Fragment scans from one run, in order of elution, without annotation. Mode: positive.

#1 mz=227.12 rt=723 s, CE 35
[113.9278]=100|[151.9501]=1|[209.1340]=2|[210.0962]=1

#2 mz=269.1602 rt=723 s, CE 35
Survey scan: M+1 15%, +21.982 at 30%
[110.0246]=1|[151.1428]=1|[152.0229]=2|[155.9836]=31|[176.9801]=1|[207.2050]=5|[223.2019]=3|[234.1990]=2|[251.1823]=100

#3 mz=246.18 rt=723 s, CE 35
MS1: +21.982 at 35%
[83.9808]=11|[129.0702]=92|[147.0749]=26|[183.1360]=15|[211.1472]=1|[228.1472]=18|[229.1642]=100

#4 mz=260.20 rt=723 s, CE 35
[84.0283]=6|[129.0471]=55|[130.0574]=1|[134.0182]=1|[147.0101]=16|[197.1972]=18|[224.1516]=1|[225.2590]=2|[242.1369]=100|[243.1835]=37

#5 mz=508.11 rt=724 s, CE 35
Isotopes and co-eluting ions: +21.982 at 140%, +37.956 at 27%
[248.8954]=8|[262.0703]=35|[263.0508]=14|[271.9636]=15|[274.0404]=10|[290.2750]=27|[304.2627]=8|[343.0544]=10|[347.4112]=7|[348.2153]=9|[361.1078]=100|[376.4203]=8|[379.2902]=25|[382.0727]=11|[383.2259]=10|[390.0620]=17|[391.0993]=10|[392.1312]=15|[405.1701]=20|[435.1059]=16|[440.1788]=8|[447.8270]=8|[449.8065]=20|[462.9206]=7|[470.1760]=13|[471.9036]=19|[478.5284]=10|[489.4683]=17

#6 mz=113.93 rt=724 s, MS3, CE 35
[85.8696]=100

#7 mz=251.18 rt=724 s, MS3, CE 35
[109.9526]=25|[137.9252]=7|[166.0472]=45|[178.1127]=32|[205.9490]=17|[207.3029]=3|[223.1108]=100|[234.1979]=67

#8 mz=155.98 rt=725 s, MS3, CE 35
[94.9772]=4|[109.9865]=100|[137.6211]=1|[140.5466]=3

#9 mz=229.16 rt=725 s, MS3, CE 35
[83.9197]=100|[85.0197]=5|[101.8662]=3|[112.0640]=5|[183.0958]=9|[200.9520]=3|[211.4866]=17|[212.1797]=29

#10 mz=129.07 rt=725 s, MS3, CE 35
[83.9641]=100|[100.5462]=11|[101.1910]=7|[111.1367]=2|[117.3987]=1

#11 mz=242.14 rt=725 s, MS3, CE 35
[128.9600]=100|[197.1142]=63|[224.5563]=2|[225.2422]=24

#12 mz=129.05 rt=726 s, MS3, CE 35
[83.9532]=100|[100.9617]=5|[110.9605]=10|[111.7558]=2

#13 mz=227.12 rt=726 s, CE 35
[113.9960]=100|[151.9144]=1|[209.0510]=3

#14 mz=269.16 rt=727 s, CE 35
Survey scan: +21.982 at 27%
[109.9907]=2|[156.0652]=32|[166.0739]=1|[177.0640]=2|[207.1275]=4|[223.1422]=3|[224.2675]=2|[234.2332]=3|[251.1521]=100

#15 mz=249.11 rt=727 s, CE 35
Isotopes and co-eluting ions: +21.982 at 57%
[101.9151]=1|[118.0164]=19|[119.9902]=3|[147.9854]=27|[170.0575]=8|[172.8160]=1|[186.8413]=2|[188.0132]=2|[191.0027]=3|[203.1192]=7|[213.1538]=7|[231.0385]=100|[232.1274]=1

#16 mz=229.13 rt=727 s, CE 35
[114.0142]=100|[128.8283]=2|[155.0950]=4|[188.0369]=4|[211.1599]=2

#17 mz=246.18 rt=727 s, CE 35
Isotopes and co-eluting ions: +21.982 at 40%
[84.0092]=8|[118.1129]=1|[128.9421]=98|[132.0000]=1|[133.1171]=1|[147.1094]=24|[183.1041]=6|[185.0644]=2|[200.1534]=1|[208.1038]=1|[211.2678]=4|[226.0371]=2|[228.1724]=13|[229.1161]=100

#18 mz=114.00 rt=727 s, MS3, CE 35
[85.9749]=100

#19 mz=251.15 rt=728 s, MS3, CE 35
[109.9882]=24|[137.9892]=5|[166.0589]=46|[177.0813]=5|[178.1301]=21|[206.1160]=8|[207.2812]=3|[223.0999]=100|[223.7255]=2|[233.5183]=8|[234.1771]=43

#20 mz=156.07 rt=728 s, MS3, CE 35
[109.8936]=100

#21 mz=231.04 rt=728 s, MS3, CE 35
[102.0070]=13|[119.9994]=4|[130.0374]=2|[141.0184]=1|[148.0466]=17|[167.7704]=3|[169.0515]=1|[170.1133]=78|[185.2304]=17|[187.2455]=3|[188.0268]=28|[196.1035]=2|[203.0712]=19|[213.0932]=100|[214.0809]=5

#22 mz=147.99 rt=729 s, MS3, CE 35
[101.9726]=14|[130.0403]=100

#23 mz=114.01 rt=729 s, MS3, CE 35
[85.8577]=100

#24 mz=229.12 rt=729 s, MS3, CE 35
[83.9354]=100|[84.9383]=11|[98.9642]=9|[102.1981]=5|[112.0287]=9|[183.0947]=13|[212.2921]=36

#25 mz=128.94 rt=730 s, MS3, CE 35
[83.9587]=100|[101.0204]=10|[111.1030]=4

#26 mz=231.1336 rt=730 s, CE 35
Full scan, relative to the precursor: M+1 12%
[101.9313]=2|[115.8996]=100|[117.9907]=4|[129.9175]=5|[137.0130]=9|[170.1406]=1|[185.2179]=2|[187.1408]=1|[213.9985]=3

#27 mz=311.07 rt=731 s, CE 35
[159.9998]=3|[179.1118]=1|[192.1674]=1|[195.9674]=18|[274.8844]=100|[292.2616]=22|[293.1580]=6

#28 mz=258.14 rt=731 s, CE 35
[84.0085]=4|[104.1143]=2|[129.1278]=32|[138.0088]=1|[147.1589]=2|[157.1447]=1|[195.1468]=4|[213.1409]=2|[220.0126]=2|[222.1165]=49|[240.1113]=100|[241.1448]=8

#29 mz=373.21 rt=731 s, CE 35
[217.0720]=1|[245.1724]=3|[258.1465]=100|[313.1577]=1|[315.1821]=3|[329.4059]=1|[335.0880]=1|[355.2883]=2

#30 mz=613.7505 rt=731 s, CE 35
[176.8563]=28|[296.2012]=17|[320.3199]=25|[364.9510]=17|[368.2062]=14|[405.3198]=41|[425.0859]=16|[436.3016]=35|[462.7631]=13|[482.2568]=34|[485.4911]=13|[486.1800]=41|[488.2477]=18|[496.0986]=22|[497.3051]=37|[498.4081]=33|[499.1645]=71|[500.2090]=45|[502.1082]=15|[503.8607]=14|[554.3009]=17|[555.6691]=65|[556.3284]=77|[572.9996]=31|[577.9454]=100|[579.3920]=17|[583.8149]=46|[596.4162]=61

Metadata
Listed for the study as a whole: food metagenome, blank sample
Mass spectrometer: LTQ-FT (Thermo Fisher Scientific)
This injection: organism: food metagenome; food: Cheese (Parmesan)
Title: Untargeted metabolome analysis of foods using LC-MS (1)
